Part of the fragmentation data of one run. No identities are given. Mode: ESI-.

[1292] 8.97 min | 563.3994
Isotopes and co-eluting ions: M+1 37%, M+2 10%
{"mz": [136.9893, 229.1814, 230.1851, 243.1942, 255.2341, 256.2373, 257.2396, 267.1580, 305.2482, 309.1367, 310.1382, 333.2107, 334.2023, 334.2145, 349.2019, 350.2059, 401.6552, 563.3963],
 "intensity": [37, 999, 106, 93, 849, 198, 45, 30, 32, 127, 53, 477, 48, 71, 56, 35, 29, 167]}

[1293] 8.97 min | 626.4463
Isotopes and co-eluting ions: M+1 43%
{"mz": [255.2329, 297.2406, 626.4459],
 "intensity": [103, 59, 999]}

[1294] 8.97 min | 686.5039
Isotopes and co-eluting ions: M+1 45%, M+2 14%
{"mz": [126.9055, 255.2260, 255.2374, 312.2898, 355.3207, 356.3234, 621.9706, 641.5756, 642.5590, 686.5032],
 "intensity": [133, 55, 56, 39, 745, 170, 40, 154, 60, 999]}

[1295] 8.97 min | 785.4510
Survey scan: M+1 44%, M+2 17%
{"mz": [126.9038, 225.0083, 785.4531],
 "intensity": [139, 76, 999]}

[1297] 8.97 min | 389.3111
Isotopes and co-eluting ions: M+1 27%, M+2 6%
{"mz": [329.2785],
 "intensity": [999]}

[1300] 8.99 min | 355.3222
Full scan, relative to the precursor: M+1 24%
{"mz": [309.3167, 355.3222],
 "intensity": [19, 999]}

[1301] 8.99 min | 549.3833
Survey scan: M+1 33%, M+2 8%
{"mz": [229.1812, 230.1852, 231.1861, 255.2337, 319.1964, 320.2015, 549.3842],
 "intensity": [999, 105, 26, 29, 95, 27, 130]}

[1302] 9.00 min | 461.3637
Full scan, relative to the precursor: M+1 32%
{"mz": [166.0491, 461.3644],
 "intensity": [19, 999]}

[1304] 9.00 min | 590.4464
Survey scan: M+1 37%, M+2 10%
{"mz": [126.9015, 180.8933, 197.8866, 207.1039, 255.2319, 256.2391, 590.4457],
 "intensity": [45, 34, 30, 28, 98, 102, 999]}

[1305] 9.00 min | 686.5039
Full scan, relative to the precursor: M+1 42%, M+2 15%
{"mz": [126.9057, 355.3230, 356.3274, 357.3204, 357.3299, 609.3893, 641.5722, 684.5003, 686.5040],
 "intensity": [190, 999, 328, 36, 51, 38, 134, 28, 644]}

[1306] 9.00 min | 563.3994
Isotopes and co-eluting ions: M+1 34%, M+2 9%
{"mz": [126.9042, 183.1747, 229.1807, 230.1834, 243.1970, 244.2036, 255.2330, 256.2367, 305.1944, 305.2035, 309.1229, 309.1407, 319.2022, 333.2115, 334.2134, 349.2057, 407.3639, 563.4001],
 "intensity": [71, 88, 999, 107, 146, 58, 970, 216, 77, 42, 43, 130, 50, 423, 127, 128, 67, 237]}

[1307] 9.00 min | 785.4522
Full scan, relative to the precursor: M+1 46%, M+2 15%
{"mz": [263.1667, 785.4521],
 "intensity": [128, 999]}

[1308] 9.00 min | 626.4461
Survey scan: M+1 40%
{"mz": [255.2282, 256.2364, 297.2396, 351.1122, 626.4472],
 "intensity": [294, 93, 98, 140, 999]}

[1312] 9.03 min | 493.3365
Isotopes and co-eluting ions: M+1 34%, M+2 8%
{"mz": [363.1930, 433.2633, 435.2994, 491.3211, 493.3363],
 "intensity": [12, 21, 20, 43, 999]}

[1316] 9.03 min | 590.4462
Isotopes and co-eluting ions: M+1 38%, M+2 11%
{"mz": [126.9068, 255.2359, 350.2146, 493.3376, 494.3445, 590.4449],
 "intensity": [58, 48, 53, 59, 53, 999]}

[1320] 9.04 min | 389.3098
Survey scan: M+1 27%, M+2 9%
{"mz": [329.2876, 345.3197, 389.3044],
 "intensity": [767, 500, 999]}

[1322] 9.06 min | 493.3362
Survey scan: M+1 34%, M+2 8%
{"mz": [237.0941, 278.2253, 363.1849, 433.2593, 473.2128, 491.3224, 493.3355],
 "intensity": [7, 5, 12, 12, 5, 26, 999]}

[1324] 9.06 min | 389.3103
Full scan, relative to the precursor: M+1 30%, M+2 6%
{"mz": [329.2873],
 "intensity": [999]}

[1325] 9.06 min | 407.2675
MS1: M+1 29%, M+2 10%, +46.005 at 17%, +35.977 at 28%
{"mz": [389.2540, 390.2624, 391.2347, 391.2472, 407.2681],
 "intensity": [999, 165, 145, 136, 726]}

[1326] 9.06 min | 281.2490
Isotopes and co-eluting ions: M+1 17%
{"mz": [281.2495],
 "intensity": [999]}

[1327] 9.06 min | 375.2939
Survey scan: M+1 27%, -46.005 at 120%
{"mz": [329.2834],
 "intensity": [999]}

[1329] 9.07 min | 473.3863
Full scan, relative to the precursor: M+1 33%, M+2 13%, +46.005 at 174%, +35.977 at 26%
{"mz": [137.0968, 473.3856],
 "intensity": [117, 999]}

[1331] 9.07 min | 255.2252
{"mz": [255.2334, 256.2369, 257.2405],
 "intensity": [999, 167, 15]}

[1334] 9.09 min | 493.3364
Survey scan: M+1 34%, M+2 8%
{"mz": [363.1860, 433.2626, 445.3876, 491.3206, 493.3361],
 "intensity": [52, 14, 12, 41, 999]}

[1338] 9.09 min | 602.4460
{"mz": [124.9262, 126.9046, 126.9220, 180.0763, 247.0386, 269.2487, 348.2207, 602.4462],
 "intensity": [335, 779, 661, 204, 131, 195, 125, 999]}

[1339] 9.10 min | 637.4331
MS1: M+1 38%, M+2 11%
{"mz": [126.9035, 161.1017, 255.2291, 259.1187, 303.2365, 637.4386],
 "intensity": [237, 269, 999, 250, 243, 532]}

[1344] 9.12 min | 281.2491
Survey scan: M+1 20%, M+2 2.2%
{"mz": [281.2489],
 "intensity": [999]}

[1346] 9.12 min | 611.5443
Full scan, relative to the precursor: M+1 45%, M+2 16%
{"mz": [281.2490, 282.2520],
 "intensity": [999, 181]}

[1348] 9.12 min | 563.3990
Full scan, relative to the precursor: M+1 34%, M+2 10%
{"mz": [229.1811, 230.1847, 243.1988, 255.2354, 281.2484, 282.2518, 333.2098, 334.2135, 563.3994],
 "intensity": [999, 135, 44, 37, 567, 117, 92, 30, 110]}

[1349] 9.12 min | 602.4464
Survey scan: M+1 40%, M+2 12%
{"mz": [124.9250, 126.9058, 126.9223, 130.9439, 281.2425, 282.2474, 358.1499, 602.4465],
 "intensity": [201, 409, 723, 100, 110, 93, 95, 999]}

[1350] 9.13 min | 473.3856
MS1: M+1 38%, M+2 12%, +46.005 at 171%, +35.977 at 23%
{"mz": [473.2803, 473.3860],
 "intensity": [228, 999]}

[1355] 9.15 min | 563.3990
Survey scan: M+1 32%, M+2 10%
{"mz": [229.1809, 230.1845, 243.1967, 255.2329, 281.2496, 282.2532, 333.2120, 563.3995],
 "intensity": [999, 115, 38, 35, 500, 95, 139, 160]}

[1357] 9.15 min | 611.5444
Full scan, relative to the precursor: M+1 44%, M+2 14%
{"mz": [281.2491, 282.2521],
 "intensity": [999, 214]}

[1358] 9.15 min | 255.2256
{"mz": [255.2332, 256.2369, 257.2394],
 "intensity": [999, 153, 12]}

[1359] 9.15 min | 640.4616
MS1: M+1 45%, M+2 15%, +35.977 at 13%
{"mz": [119.0362, 126.9049, 161.1000, 179.0545, 255.2327, 281.2379, 281.2500, 282.2536, 285.1169, 640.4619],
 "intensity": [138, 95, 117, 170, 106, 83, 348, 112, 125, 999]}

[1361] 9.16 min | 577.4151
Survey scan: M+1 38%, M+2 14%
{"mz": [126.9056, 229.1756, 243.1952, 257.2088, 281.2509, 323.1557, 333.2095, 533.3541, 577.4138],
 "intensity": [137, 91, 999, 225, 525, 235, 277, 137, 316]}

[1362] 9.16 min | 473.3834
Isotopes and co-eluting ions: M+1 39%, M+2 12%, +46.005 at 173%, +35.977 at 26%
{"mz": [457.3421, 473.3831],
 "intensity": [263, 999]}

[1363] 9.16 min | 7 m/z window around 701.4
{"mz": [126.9051, 255.2231, 281.2450, 312.2943, 638.4982, 641.5742, 642.5758, 643.5704, 655.4219, 656.4260, 657.4224, 699.3541, 701.4207, 701.4563, 701.5983, 702.5969, 703.5873, 1068.3149],
 "intensity": [75, 66, 53, 122, 50, 999, 674, 101, 959, 322, 76, 49, 48, 64, 203, 185, 49, 56]}

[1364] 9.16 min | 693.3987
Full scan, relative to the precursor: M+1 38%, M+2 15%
{"mz": [126.9050, 255.2339, 281.2466, 410.2723, 655.4236, 656.4238, 657.4271, 691.3944, 693.3978],
 "intensity": [205, 474, 274, 177, 999, 859, 214, 242, 205]}

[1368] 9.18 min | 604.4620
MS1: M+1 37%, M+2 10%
{"mz": [126.9037, 126.9231, 529.1960, 602.4377, 604.4627],
 "intensity": [52, 152, 40, 39, 999]}

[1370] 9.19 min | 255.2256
{"mz": [253.2191],
 "intensity": [999]}

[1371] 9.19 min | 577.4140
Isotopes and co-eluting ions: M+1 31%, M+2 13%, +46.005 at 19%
{"mz": [225.1861, 227.1974, 229.1775, 241.1831, 243.1972, 244.2008, 257.2138, 258.2164, 281.2484, 323.1538, 324.2584, 333.2082, 347.2230, 349.2025, 577.4171],
 "intensity": [89, 99, 169, 92, 999, 113, 246, 138, 415, 154, 89, 652, 89, 183, 459]}

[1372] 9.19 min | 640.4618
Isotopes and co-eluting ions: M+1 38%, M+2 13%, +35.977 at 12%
{"mz": [126.9046, 162.0975, 179.0577, 255.1123, 281.2486, 365.1654, 640.4629],
 "intensity": [314, 181, 271, 194, 560, 215, 999]}

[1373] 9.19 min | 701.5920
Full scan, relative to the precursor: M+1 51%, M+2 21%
{"mz": [255.2332, 312.2917, 476.2754, 641.5734, 642.5744, 643.5752, 655.4260, 656.4240],
 "intensity": [126, 196, 62, 999, 712, 180, 403, 275]}

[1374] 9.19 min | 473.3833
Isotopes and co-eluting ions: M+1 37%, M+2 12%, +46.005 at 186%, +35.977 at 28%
{"mz": [357.3120, 473.3876],
 "intensity": [273, 999]}

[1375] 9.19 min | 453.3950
{"mz": [315.0769, 389.2551, 391.2593, 407.2657, 409.4072, 436.3808, 453.3973],
 "intensity": [145, 492, 163, 999, 170, 141, 409]}

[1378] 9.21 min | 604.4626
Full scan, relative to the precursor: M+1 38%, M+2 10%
{"mz": [126.9054, 126.9219, 255.2361, 281.2499, 513.8160, 602.4386, 604.4615],
 "intensity": [105, 94, 54, 64, 64, 78, 999]}

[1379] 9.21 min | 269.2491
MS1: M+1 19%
{"mz": [225.2218, 269.2483],
 "intensity": [89, 999]}

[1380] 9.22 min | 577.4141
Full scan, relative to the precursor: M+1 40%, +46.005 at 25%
{"mz": [126.9053, 225.1857, 227.2026, 229.1741, 241.1825, 243.1962, 244.1994, 257.2112, 281.2438, 319.1989, 333.2097, 333.2246, 347.2223, 349.2082, 577.4153],
 "intensity": [473, 310, 216, 228, 450, 999, 263, 304, 269, 321, 298, 228, 216, 637, 800]}

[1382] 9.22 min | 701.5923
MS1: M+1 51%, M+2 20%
{"mz": [126.9048, 255.2285, 312.2870, 313.2943, 585.4321, 641.5746, 642.5778, 643.5757, 655.4230, 656.4246],
 "intensity": [129, 67, 71, 46, 48, 999, 500, 143, 147, 51]}

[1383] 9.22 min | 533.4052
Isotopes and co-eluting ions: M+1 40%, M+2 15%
{"mz": [126.9045, 319.1961, 473.3831, 474.3891, 475.3871],
 "intensity": [222, 77, 999, 290, 78]}

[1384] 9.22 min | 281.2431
{"mz": [263.2383],
 "intensity": [999]}

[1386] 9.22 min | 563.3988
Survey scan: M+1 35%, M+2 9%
{"mz": [126.9053, 204.1131, 213.1870, 214.1911, 229.1811, 230.1839, 243.1959, 244.2034, 255.2337, 256.2292, 281.2497, 282.2541, 319.1940, 333.2086, 334.2150, 349.2050, 446.9733, 563.3987],
 "intensity": [58, 26, 151, 28, 999, 86, 389, 34, 69, 31, 367, 44, 42, 119, 28, 97, 24, 312]}

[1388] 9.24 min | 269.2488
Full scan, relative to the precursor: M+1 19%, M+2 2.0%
{"mz": [185.1086, 269.2487],
 "intensity": [27, 999]}

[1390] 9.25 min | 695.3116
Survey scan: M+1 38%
{"mz": [122.9693, 126.9040, 269.2484, 695.3104],
 "intensity": [86, 116, 93, 999]}

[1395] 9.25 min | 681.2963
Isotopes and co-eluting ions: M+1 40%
{"mz": [126.9049, 353.3061, 681.3000],
 "intensity": [999, 295, 369]}

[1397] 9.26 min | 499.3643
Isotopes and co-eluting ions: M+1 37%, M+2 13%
{"mz": [125.0967, 169.0855, 187.0989, 227.1983, 243.1243, 255.2313, 256.2368, 261.1338, 365.1665],
 "intensity": [861, 776, 855, 243, 447, 999, 421, 440, 368]}

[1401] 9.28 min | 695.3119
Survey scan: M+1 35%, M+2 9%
{"mz": [126.9035, 255.2314, 693.3097, 695.3121],
 "intensity": [242, 214, 151, 999]}

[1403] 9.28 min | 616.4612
{"mz": [126.9057, 222.1585, 282.2527, 283.2525, 287.2516, 363.1831, 364.1841, 470.2983, 504.5948, 531.3707, 601.4506, 602.4524, 614.4174, 614.4319, 616.4619],
 "intensity": [118, 79, 124, 145, 93, 226, 77, 77, 85, 141, 139, 211, 85, 164, 999]}

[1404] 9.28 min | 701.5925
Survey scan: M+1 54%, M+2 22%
{"mz": [210.9812, 312.2930, 443.3109, 575.3958, 641.5728, 642.5776, 643.5775, 655.4215],
 "intensity": [38, 67, 38, 67, 999, 453, 161, 101]}

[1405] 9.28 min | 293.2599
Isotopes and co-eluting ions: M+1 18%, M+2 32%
{"mz": [220.1480, 236.9178, 238.9114],
 "intensity": [999, 845, 634]}

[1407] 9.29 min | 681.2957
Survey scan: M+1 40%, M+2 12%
{"mz": [126.9055, 353.3055, 681.2946],
 "intensity": [999, 192, 146]}

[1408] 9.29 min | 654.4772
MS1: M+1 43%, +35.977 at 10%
{"mz": [126.9058, 255.2314, 654.4763],
 "intensity": [64, 56, 999]}

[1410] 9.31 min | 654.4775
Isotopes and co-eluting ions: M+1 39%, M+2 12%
{"mz": [161.0448, 281.2430, 437.2574, 654.4772],
 "intensity": [10, 9, 12, 999]}

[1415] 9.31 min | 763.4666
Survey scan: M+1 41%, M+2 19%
{"mz": [112.9207, 301.2170, 329.2908, 355.3220, 763.4662],
 "intensity": [80, 54, 124, 80, 999]}

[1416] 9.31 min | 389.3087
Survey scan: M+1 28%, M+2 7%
{"mz": [329.2889],
 "intensity": [999]}

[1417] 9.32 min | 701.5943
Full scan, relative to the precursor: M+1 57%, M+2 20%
{"mz": [126.9072, 135.9706, 249.1864, 255.2332, 312.2909, 369.2963, 575.3944, 641.5714, 641.6066, 642.0659, 642.3178, 642.5762, 643.5757, 655.4296],
 "intensity": [33, 30, 43, 33, 54, 34, 39, 999, 39, 30, 34, 406, 154, 58]}

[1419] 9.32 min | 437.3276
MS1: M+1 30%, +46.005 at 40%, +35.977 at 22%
{"mz": [435.3461],
 "intensity": [999]}

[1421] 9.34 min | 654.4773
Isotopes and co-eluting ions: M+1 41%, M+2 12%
{"mz": [654.4777, 654.6368],
 "intensity": [999, 5]}

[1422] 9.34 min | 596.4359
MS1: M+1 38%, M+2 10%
{"mz": [267.2332, 269.2516, 531.3781, 533.3522, 596.4349],
 "intensity": [20, 28, 29, 68, 999]}

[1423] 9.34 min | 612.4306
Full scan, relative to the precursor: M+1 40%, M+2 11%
{"mz": [125.0979, 255.2330, 256.2258, 256.2381, 281.2490, 282.2523, 283.2656, 299.2017, 437.8545, 533.3508, 534.3467, 610.4153, 612.4310],
 "intensity": [21, 139, 29, 36, 999, 248, 22, 24, 38, 139, 54, 22, 759]}

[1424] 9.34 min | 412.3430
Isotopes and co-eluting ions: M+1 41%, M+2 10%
{"mz": [353.3063, 353.3181],
 "intensity": [999, 999]}

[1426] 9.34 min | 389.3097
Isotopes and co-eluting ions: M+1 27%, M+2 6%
{"mz": [329.2883],
 "intensity": [999]}

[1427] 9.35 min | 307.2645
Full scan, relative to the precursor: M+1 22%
{"mz": [271.2253, 307.2651],
 "intensity": [97, 999]}

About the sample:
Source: Asparagopsis taxiformis
Mass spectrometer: Bruker timsTOF
Sample: material: gametophyte thalli; sampling year: 2022; time: Spring; fractiontype: H'; temp: 18
Dataset: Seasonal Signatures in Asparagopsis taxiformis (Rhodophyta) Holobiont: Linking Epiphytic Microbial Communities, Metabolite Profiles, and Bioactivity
